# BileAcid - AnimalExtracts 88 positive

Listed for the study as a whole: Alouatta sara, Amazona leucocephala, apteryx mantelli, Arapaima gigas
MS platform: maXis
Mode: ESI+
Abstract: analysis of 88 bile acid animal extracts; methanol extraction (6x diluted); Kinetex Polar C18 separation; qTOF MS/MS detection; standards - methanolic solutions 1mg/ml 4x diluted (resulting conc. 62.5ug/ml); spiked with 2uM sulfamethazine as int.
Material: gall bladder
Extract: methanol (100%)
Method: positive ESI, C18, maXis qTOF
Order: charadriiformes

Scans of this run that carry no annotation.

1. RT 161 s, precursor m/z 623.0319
289.9437=6 / 331.9543=9 / 351.9618=8 / 393.9717=19 / 413.9780=13 / 415.9727=12 / 455.9888=19 / 457.9856=5 / 475.9948=21 / 477.9889=36 / 540.0073=95 / 541.0083=11 / 558.0176=30 / 623.0327=100

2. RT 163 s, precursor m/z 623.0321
289.9428=6 / 331.9526=9 / 351.9606=8 / 393.9698=20 / 413.9769=14 / 415.9726=12 / 455.9883=17 / 457.9845=5 / 475.9931=20 / 477.9904=38 / 540.0067=95 / 541.0069=11 / 558.0161=31 / 623.0325=100

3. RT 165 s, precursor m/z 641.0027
320.0575=11 / 337.1295=10 / 540.0015=19 / 562.0126=17 / 602.0217=100 / 603.0117=15 / 603.0528=12 / 604.0146=10 / 641.0063=27

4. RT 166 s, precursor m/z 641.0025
317.9909=12 / 467.1718=10 / 562.0225=13 / 582.0234=13 / 602.0279=100 / 603.0400=17

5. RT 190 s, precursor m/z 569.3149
253.1032=4 / 306.9499=4 / 478.4835=5 / 569.3123=100

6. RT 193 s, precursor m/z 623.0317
289.9420=5 / 331.9539=10 / 351.9610=10 / 393.9709=21 / 413.9760=13 / 415.9731=13 / 455.9858=17 / 457.9828=5 / 475.9947=20 / 477.9899=36 / 540.0057=100 / 541.0104=11 / 558.0157=32 / 623.0316=97

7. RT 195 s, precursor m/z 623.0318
291.9388=5 / 331.9520=10 / 351.9604=8 / 393.9694=21 / 413.9758=13 / 415.9711=13 / 455.9871=19 / 457.9846=6 / 475.9937=23 / 477.9893=35 / 540.0052=100 / 541.0082=12 / 558.0162=33 / 623.0316=97

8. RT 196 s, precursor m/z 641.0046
117.0777=7 / 298.9897=8 / 325.1030=7 / 409.0912=8 / 453.9975=7 / 508.6018=7 / 582.0129=14 / 602.0222=100 / 603.0193=17 / 604.0264=8

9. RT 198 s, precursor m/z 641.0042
113.0228=18 / 383.1890=17 / 539.0217=15 / 578.6202=15 / 582.0133=26 / 602.0249=100 / 603.0188=21

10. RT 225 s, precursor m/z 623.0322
289.9442=6 / 331.9550=10 / 351.9594=6 / 353.9568=6 / 393.9712=18 / 413.9782=13 / 415.9731=14 / 455.9879=18 / 475.9946=21 / 477.9894=37 / 540.0068=95 / 541.0079=10 / 558.0172=30 / 623.0319=100

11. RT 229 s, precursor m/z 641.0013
140.0696=8 / 281.0091=8 / 285.2184=8 / 477.2587=9 / 524.2580=9 / 542.2496=18 / 543.2579=8 / 602.0218=100 / 603.0284=20 / 640.9963=16

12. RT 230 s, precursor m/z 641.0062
140.0863=11 / 204.9552=8 / 269.9522=7 / 349.0069=8 / 375.0296=8 / 524.2404=21 / 542.2531=19 / 563.9869=9 / 582.0165=16 / 592.2140=9 / 602.0209=100 / 603.0335=13 / 638.1824=26 / 641.0032=12

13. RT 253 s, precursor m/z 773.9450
337.2519=16 / 338.2552=5 / 462.2661=100 / 463.2702=30 / 464.2679=9 / 480.2773=45 / 481.2787=13 / 482.2769=4 / 498.2882=30 / 499.2928=9 / 516.2999=10

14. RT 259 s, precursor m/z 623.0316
289.9435=6 / 331.9530=10 / 351.9601=9 / 393.9724=21 / 413.9765=14 / 415.9713=12 / 455.9870=21 / 457.9835=8 / 475.9931=23 / 477.9890=38 / 540.0061=100 / 541.0083=11 / 558.0161=32 / 623.0317=90

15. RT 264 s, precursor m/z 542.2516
147.9976=5 / 237.1610=5 / 382.1617=5 / 447.2691=10 / 447.3057=5 / 539.3041=5 / 540.1846=5 / 542.2543=100

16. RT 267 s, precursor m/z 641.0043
211.0649=11 / 217.1596=12 / 222.0717=13 / 229.0219=11 / 297.0600=11 / 540.0159=21 / 602.0175=100 / 603.0217=19 / 640.9977=16

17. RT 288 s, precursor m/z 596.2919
148.0066=1 / 173.1215=1 / 280.2137=1 / 436.2133=1 / 504.3051=1 / 542.2567=1 / 560.2906=1 / 564.9097=1 / 576.2527=1 / 578.2827=14 / 579.2895=2 / 580.2910=2 / 594.2688=2 / 596.2927=100

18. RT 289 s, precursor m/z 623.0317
287.9484=7 / 331.9535=11 / 351.9591=8 / 393.9699=26 / 413.9770=14 / 415.9730=12 / 455.9865=23 / 457.9847=6 / 475.9932=21 / 477.9889=41 / 540.0061=100 / 541.0092=13 / 558.0157=33 / 623.0322=94

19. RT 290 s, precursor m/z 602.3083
297.2287=4 / 315.9799=3 / 586.3106=4 / 597.2897=4 / 600.2907=14 / 602.3084=100

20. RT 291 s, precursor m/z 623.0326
289.9433=7 / 331.9534=11 / 351.9609=8 / 393.9701=19 / 413.9765=17 / 415.9733=14 / 455.9880=21 / 457.9843=6 / 475.9931=22 / 477.9893=36 / 540.0057=100 / 541.0064=10 / 558.0172=35 / 623.0318=93

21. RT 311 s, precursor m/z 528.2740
182.0983=2 / 206.0515=2 / 209.0756=2 / 233.0816=2 / 239.1153=2 / 309.1475=2 / 341.2180=2 / 528.2729=100

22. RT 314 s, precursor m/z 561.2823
119.0841=3 / 142.9384=73 / 207.0604=3 / 325.0266=3 / 441.3380=13 / 459.3714=4 / 505.3037=6 / 558.3812=4 / 561.2826=100

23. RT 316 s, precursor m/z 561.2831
142.9387=100 / 160.9463=4 / 365.3188=5 / 441.3324=8 / 528.3016=4 / 561.2817=61

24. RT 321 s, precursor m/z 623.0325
289.9412=7 / 331.9522=13 / 351.9602=10 / 393.9720=23 / 413.9765=17 / 415.9717=13 / 455.9882=21 / 457.9848=6 / 475.9933=24 / 477.9896=42 / 540.0063=98 / 541.0090=11 / 558.0178=31 / 623.0313=100

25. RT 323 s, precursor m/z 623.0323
289.9426=5 / 331.9529=13 / 351.9596=9 / 393.9713=21 / 413.9776=14 / 415.9724=13 / 455.9869=20 / 457.9807=6 / 475.9935=24 / 477.9882=36 / 540.0067=96 / 541.0084=12 / 558.0171=33 / 623.0323=100

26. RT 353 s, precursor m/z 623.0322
287.9479=6 / 289.9427=7 / 331.9528=11 / 351.9577=8 / 393.9694=23 / 413.9773=15 / 415.9730=14 / 455.9895=21 / 475.9934=22 / 477.9898=38 / 540.0065=100 / 541.0090=12 / 558.0159=33 / 623.0311=90

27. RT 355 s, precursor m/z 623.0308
289.9436=7 / 331.9543=12 / 351.9596=7 / 393.9703=23 / 413.9769=16 / 415.9736=13 / 455.9877=23 / 457.9838=5 / 475.9940=23 / 477.9912=39 / 540.0073=100 / 541.0117=10 / 558.0183=35 / 623.0330=86

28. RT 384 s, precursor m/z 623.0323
289.9427=10 / 331.9524=11 / 351.9604=10 / 393.9695=25 / 413.9785=17 / 415.9730=16 / 455.9858=20 / 457.9838=8 / 475.9931=25 / 477.9886=38 / 540.0058=100 / 541.0071=13 / 558.0163=33 / 623.0316=91

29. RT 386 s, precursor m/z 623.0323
289.9440=9 / 331.9532=11 / 351.9608=9 / 393.9704=21 / 413.9787=13 / 415.9729=14 / 455.9862=20 / 457.9839=7 / 475.9939=23 / 477.9891=35 / 540.0066=100 / 541.0096=12 / 558.0153=32 / 623.0326=93

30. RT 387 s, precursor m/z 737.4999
133.0875=2 / 135.0902=2 / 149.0379=2 / 277.8239=2 / 737.5014=100

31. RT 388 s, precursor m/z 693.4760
184.0751=12 / 185.9413=4 / 554.1838=3 / 586.0334=3 / 659.9673=3 / 693.4728=100

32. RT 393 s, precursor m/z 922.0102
122.0257=1 / 184.0739=2 / 185.0800=1 / 301.1410=12 / 302.1461=6 / 303.1413=2 / 464.8568=1 / 542.4828=1 / 789.9879=2 / 922.0119=100

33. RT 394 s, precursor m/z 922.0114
107.9691=2 / 245.0544=1 / 301.1412=14 / 302.1396=3 / 323.1542=1 / 453.9465=2 / 922.0094=100

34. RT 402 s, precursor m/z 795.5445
184.0743=6 / 249.1192=3 / 312.1833=3 / 331.9423=3 / 540.0018=4 / 709.9286=4 / 711.9109=3 / 729.9308=5 / 747.9647=4 / 795.5487=100

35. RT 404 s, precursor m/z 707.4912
120.1054=1 / 144.0781=1 / 151.9765=1 / 184.0735=12 / 185.0784=4 / 221.1322=1 / 309.2376=1 / 644.0118=1 / 707.4915=100

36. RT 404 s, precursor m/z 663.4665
133.0831=1 / 184.0731=2 / 346.8227=1 / 622.0308=1 / 663.4658=100

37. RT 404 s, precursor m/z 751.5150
177.1160=5 / 184.0698=3 / 252.9635=2 / 287.0067=3 / 301.1327=3 / 305.1862=3 / 392.1782=2 / 711.9230=3 / 729.9483=4 / 751.5197=100

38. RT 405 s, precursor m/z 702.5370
125.0023=4 / 133.0872=19 / 177.1114=15 / 184.0735=100 / 503.3051=9 / 644.0087=6

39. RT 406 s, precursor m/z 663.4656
184.0708=2 / 622.0237=1 / 663.4653=100

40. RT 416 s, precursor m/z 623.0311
289.9424=6 / 331.9537=10 / 351.9603=9 / 393.9702=20 / 413.9763=14 / 415.9714=14 / 455.9864=20 / 457.9844=6 / 475.9953=19 / 477.9898=35 / 540.0059=95 / 541.0092=10 / 558.0173=33 / 623.0316=100

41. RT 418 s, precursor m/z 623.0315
287.9487=6 / 331.9530=10 / 351.9603=7 / 393.9710=24 / 413.9770=15 / 415.9732=14 / 455.9883=18 / 457.9848=6 / 475.9945=24 / 477.9901=38 / 540.0059=100 / 541.0103=12 / 558.0171=36 / 623.0319=98

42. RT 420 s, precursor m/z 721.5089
184.0741=12 / 211.9589=2 / 280.2629=2 / 503.2230=2 / 542.4906=4 / 721.5079=100

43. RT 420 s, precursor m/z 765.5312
101.9829=3 / 134.0896=3 / 184.0745=24 / 282.2693=3 / 585.4493=3 / 622.0413=3 / 765.5342=100

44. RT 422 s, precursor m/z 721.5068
177.1184=3 / 184.0727=12 / 185.0780=4 / 390.2007=3 / 395.2359=2 / 666.4857=4 / 721.5062=100

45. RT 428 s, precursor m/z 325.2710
109.1026=4 / 152.0612=10 / 159.0658=5 / 184.2099=5 / 228.0872=4 / 229.0987=5 / 233.0377=8 / 325.2703=100

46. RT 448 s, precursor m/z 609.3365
254.1294=5 / 283.2603=17 / 285.1456=4 / 548.4433=6 / 609.3405=100

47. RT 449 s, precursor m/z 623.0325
289.9438=6 / 331.9548=13 / 351.9615=10 / 393.9708=22 / 413.9767=13 / 415.9709=15 / 455.9897=18 / 457.9821=6 / 475.9930=25 / 477.9895=35 / 540.0070=100 / 541.0074=13 / 558.0150=34 / 623.0328=96

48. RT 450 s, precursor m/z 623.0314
289.9435=6 / 331.9527=12 / 351.9606=9 / 393.9705=20 / 413.9748=15 / 415.9745=16 / 455.9871=19 / 457.9863=7 / 475.9947=24 / 477.9890=37 / 540.0067=100 / 541.0096=13 / 558.0177=31 / 623.0316=98

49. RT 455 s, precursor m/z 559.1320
223.0613=6 / 225.0389=21 / 225.0590=13 / 227.0412=14 / 228.0569=5 / 268.9766=5 / 285.0083=11 / 289.0185=5 / 300.0660=9 / 303.0222=9 / 356.0663=8 / 357.0723=12 / 375.0868=5 / 559.1284=100

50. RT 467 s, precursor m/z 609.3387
147.0818=4 / 609.3390=100

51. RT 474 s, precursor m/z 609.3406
283.2685=6 / 284.2672=6 / 414.2675=4 / 609.3392=100

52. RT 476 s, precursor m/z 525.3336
185.1265=7 / 191.1448=5 / 200.9567=6 / 226.2125=9 / 252.2269=7 / 259.1159=5 / 365.9674=7 / 439.8513=6 / 441.8298=6 / 522.5948=10 / 523.3134=7 / 523.6005=12 / 525.3306=100

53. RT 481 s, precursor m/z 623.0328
289.9423=6 / 331.9539=12 / 351.9619=7 / 393.9700=25 / 413.9775=14 / 415.9733=14 / 455.9870=20 / 457.9811=7 / 475.9940=20 / 477.9891=38 / 540.0060=100 / 541.0075=13 / 558.0168=32 / 623.0332=95

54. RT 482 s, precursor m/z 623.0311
289.9439=6 / 331.9549=10 / 351.9616=9 / 393.9708=22 / 413.9787=13 / 415.9721=12 / 455.9875=19 / 457.9846=7 / 475.9942=24 / 477.9890=38 / 540.0061=100 / 541.0073=12 / 558.0169=34 / 623.0319=93

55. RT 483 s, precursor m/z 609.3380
165.0909=21 / 202.0301=3 / 279.2717=3 / 283.2522=4 / 329.2306=4 / 609.3412=100

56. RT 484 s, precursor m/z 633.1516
223.0641=14 / 225.0546=11 / 286.0094=7 / 287.0086=10 / 299.0635=18 / 300.0562=7 / 301.0581=14 / 355.0734=9 / 356.0681=14 / 357.0648=17 / 358.0678=5 / 361.0278=8 / 375.0770=6 / 633.1506=100

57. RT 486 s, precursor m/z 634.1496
111.0461=8 / 181.0836=8 / 223.0621=11 / 226.0665=11 / 227.0371=15 / 296.9897=8 / 301.0544=10 / 302.0562=10 / 356.0739=9 / 357.0687=21 / 358.0728=15 / 631.4770=18 / 632.4775=9 / 634.1531=100

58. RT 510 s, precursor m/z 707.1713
184.0741=35 / 223.0647=14 / 287.0067=8 / 299.0624=9 / 300.0633=9 / 301.0589=9 / 355.0716=13 / 356.0700=10 / 357.0686=17 / 358.0689=8 / 359.0297=7 / 360.0296=6 / 361.0253=8 / 707.1720=100

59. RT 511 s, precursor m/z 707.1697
184.0733=29 / 223.0632=10 / 287.0062=7 / 299.0625=9 / 300.0627=8 / 301.0590=15 / 355.0714=14 / 356.0702=14 / 357.0703=22 / 359.0347=13 / 360.0266=15 / 361.0251=13 / 373.0945=8 / 707.1689=100

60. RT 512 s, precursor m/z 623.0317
289.9442=8 / 331.9531=14 / 351.9618=8 / 393.9706=23 / 413.9775=17 / 415.9713=11 / 455.9881=21 / 457.9854=6 / 475.9932=21 / 477.9894=41 / 540.0052=100 / 541.0074=12 / 558.0168=34 / 623.0324=92

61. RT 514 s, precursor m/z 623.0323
289.9434=7 / 331.9537=11 / 351.9596=9 / 393.9706=20 / 395.9674=5 / 413.9749=11 / 415.9716=13 / 455.9867=18 / 475.9925=21 / 477.9894=38 / 540.0057=100 / 541.0091=14 / 558.0146=36 / 623.0317=90

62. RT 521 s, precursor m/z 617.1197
224.0674=7 / 225.0454=9 / 247.9664=4 / 299.0626=8 / 301.0613=4 / 357.0677=4 / 413.9692=4 / 455.9847=6 / 476.0051=7 / 477.9901=4 / 540.0061=23 / 558.0087=7 / 615.5731=4 / 617.1208=100

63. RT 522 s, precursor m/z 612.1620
223.0647=55 / 224.0666=11 / 225.0429=55 / 226.0398=12 / 227.0215=9 / 281.0530=13 / 285.0106=15 / 299.0618=100 / 300.0618=27 / 301.0602=14 / 355.0692=48 / 356.0720=14 / 357.0637=10 / 374.0811=8

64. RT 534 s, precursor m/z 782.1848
124.9966=6 / 149.0460=7 / 182.0876=6 / 184.0739=100 / 185.0721=8 / 189.1775=7 / 223.0597=8 / 285.0141=6 / 299.0726=5 / 300.0681=8 / 356.0639=10 / 358.0631=5 / 780.5437=6 / 782.1816=42

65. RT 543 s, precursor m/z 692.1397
223.0632=10 / 224.0598=4 / 225.0635=5 / 289.0110=3 / 298.0887=3 / 299.0633=5 / 300.0645=6 / 301.0636=8 / 302.0602=3 / 356.0702=5 / 357.0753=8 / 358.0646=4 / 362.0197=4 / 692.1371=100

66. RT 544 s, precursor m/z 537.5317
97.0991=4 / 167.1407=4 / 209.1189=6 / 254.2451=4 / 281.2946=18 / 282.2788=100 / 283.2825=19 / 285.0516=5 / 299.3058=13 / 300.3108=6 / 309.1085=7 / 311.2845=6 / 336.8283=5 / 379.1338=5

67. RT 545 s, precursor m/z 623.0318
289.9437=6 / 331.9534=11 / 351.9595=8 / 393.9706=23 / 413.9769=14 / 415.9724=15 / 455.9879=22 / 457.9849=7 / 475.9936=23 / 477.9914=36 / 540.0062=100 / 541.0092=11 / 558.0180=34 / 623.0323=96

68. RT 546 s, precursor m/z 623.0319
289.9432=7 / 331.9543=12 / 351.9586=10 / 393.9698=24 / 413.9755=14 / 415.9717=14 / 455.9869=19 / 457.9837=6 / 475.9921=24 / 477.9879=42 / 540.0049=100 / 541.0088=12 / 558.0162=32 / 623.0306=95

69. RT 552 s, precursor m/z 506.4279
131.0878=6 / 232.0002=5 / 243.2375=5 / 253.2630=10 / 254.2485=100 / 255.2522=10 / 271.2730=10 / 279.1678=5 / 281.2998=17 / 282.2790=96 / 283.2790=5 / 299.3095=12 / 310.3157=6 / 503.3242=6

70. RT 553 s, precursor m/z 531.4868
149.0944=5 / 238.1491=4 / 367.1845=4 / 531.4825=100

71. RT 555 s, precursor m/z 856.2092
167.0551=17 / 223.0641=15 / 225.0556=16 / 285.0097=15 / 286.0134=15 / 299.0617=42 / 300.0600=25 / 301.0612=36 / 355.0690=38 / 356.0715=38 / 357.0665=41 / 358.0665=30 / 361.0246=37 / 856.2111=100

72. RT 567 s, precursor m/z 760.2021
167.0571=16 / 184.0709=36 / 223.0642=84 / 224.0671=16 / 225.0432=27 / 285.0071=39 / 299.0613=91 / 300.0624=21 / 303.0212=15 / 355.0696=100 / 356.0728=28 / 357.0695=13 / 359.0284=22 / 371.1037=16

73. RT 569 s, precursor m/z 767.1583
225.0600=6 / 299.0629=9 / 300.0605=7 / 301.0580=13 / 302.0576=5 / 341.3050=10 / 342.3153=6 / 355.0637=6 / 357.0766=9 / 358.0723=5 / 627.5419=21 / 628.5295=5 / 765.1573=100 / 767.1601=55

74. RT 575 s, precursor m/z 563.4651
149.0586=7 / 153.0538=13 / 163.0416=6 / 191.1069=6 / 209.1175=100 / 210.1193=14 / 237.1125=37 / 238.1156=7 / 281.2982=12 / 282.2794=38 / 283.2840=7 / 299.3057=9 / 309.3294=6 / 310.3115=29

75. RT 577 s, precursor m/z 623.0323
289.9432=8 / 331.9530=12 / 351.9600=7 / 393.9705=20 / 413.9770=14 / 415.9735=13 / 455.9876=18 / 457.9819=7 / 475.9951=21 / 477.9891=35 / 540.0064=100 / 541.0074=11 / 558.0167=29 / 623.0320=94

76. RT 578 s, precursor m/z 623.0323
289.9424=7 / 331.9534=10 / 351.9602=7 / 393.9707=22 / 413.9760=16 / 415.9727=14 / 455.9878=20 / 457.9851=6 / 475.9927=21 / 477.9897=37 / 540.0062=100 / 541.0079=12 / 558.0164=31 / 623.0317=94

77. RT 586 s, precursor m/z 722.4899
439.2016=16 / 495.2647=92 / 496.2673=24 / 551.3276=100 / 552.3302=35 / 553.3353=8 / 607.3896=83 / 608.3922=33 / 609.3951=7 / 663.4517=45 / 664.4572=21 / 665.4587=4 / 685.4344=29

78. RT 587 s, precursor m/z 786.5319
124.0874=100 / 125.0826=14 / 439.2043=12 / 495.2656=41 / 496.2706=13 / 551.3284=54 / 552.3342=19 / 607.3915=44 / 608.3923=16 / 609.3961=6 / 663.4517=24 / 664.4582=13

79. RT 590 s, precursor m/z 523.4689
298.3377=4 / 523.4702=100

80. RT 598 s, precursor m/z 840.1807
223.0620=45 / 287.0053=20 / 299.0612=64 / 300.0600=31 / 301.0603=35 / 302.0636=18 / 355.0692=70 / 356.0694=44 / 357.0682=54 / 358.0702=26 / 359.0263=21 / 360.0256=20 / 361.0261=28 / 840.1761=100

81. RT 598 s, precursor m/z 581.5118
153.0548=5 / 153.1287=4 / 291.0517=5 / 311.2707=5 / 537.9810=5 / 543.0461=4 / 579.4857=5 / 581.5082=100

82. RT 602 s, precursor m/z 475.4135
107.0492=100 / 108.0512=6 / 121.0618=9 / 149.0618=33 / 163.1089=40 / 164.1134=13 / 205.1225=10

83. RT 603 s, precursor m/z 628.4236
277.0789=20 / 311.0826=15 / 325.0986=17 / 529.3192=29 / 530.3289=37 / 571.3607=21 / 572.3753=100 / 573.3754=22 / 574.3723=38 / 575.3709=15 / 585.3817=24 / 587.3987=20 / 588.4024=51 / 605.4105=15

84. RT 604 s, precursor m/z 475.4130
107.0487=100 / 108.0523=15 / 149.0608=52 / 161.1017=4 / 163.1145=42 / 164.1150=4 / 205.1219=9 / 473.3410=4

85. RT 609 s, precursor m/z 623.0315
289.9412=7 / 331.9530=14 / 351.9598=9 / 393.9704=23 / 413.9767=15 / 415.9726=15 / 455.9883=21 / 457.9845=8 / 475.9941=24 / 477.9894=41 / 540.0065=100 / 541.0062=11 / 558.0169=35 / 623.0309=95

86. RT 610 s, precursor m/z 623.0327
331.9529=8 / 351.9601=6 / 393.9707=19 / 413.9757=16 / 415.9722=13 / 455.9879=16 / 457.9814=5 / 475.9932=18 / 477.9902=36 / 478.9825=6 / 540.0063=89 / 541.0090=10 / 558.0173=33 / 623.0314=100

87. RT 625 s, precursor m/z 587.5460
107.9693=9 / 135.9317=6 / 283.2644=9 / 307.1923=6 / 558.0195=9 / 585.5380=7 / 587.5443=100

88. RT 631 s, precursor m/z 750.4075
709.3766=100 / 710.3832=49 / 711.3784=45 / 712.3845=10

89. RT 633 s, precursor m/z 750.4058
709.3804=100 / 710.3837=43 / 711.3790=46 / 712.3807=16

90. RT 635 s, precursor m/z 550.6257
125.0196=6 / 151.9891=6 / 168.0226=5 / 298.3444=7 / 407.2400=6 / 416.3806=5 / 509.3173=5 / 550.6265=100

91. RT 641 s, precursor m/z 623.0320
287.9479=11 / 289.9425=10 / 331.9518=10 / 351.9610=15 / 393.9714=17 / 413.9735=17 / 415.9702=12 / 455.9876=23 / 475.9903=28 / 477.9909=40 / 540.0066=100 / 541.0142=11 / 558.0169=33 / 623.0342=100
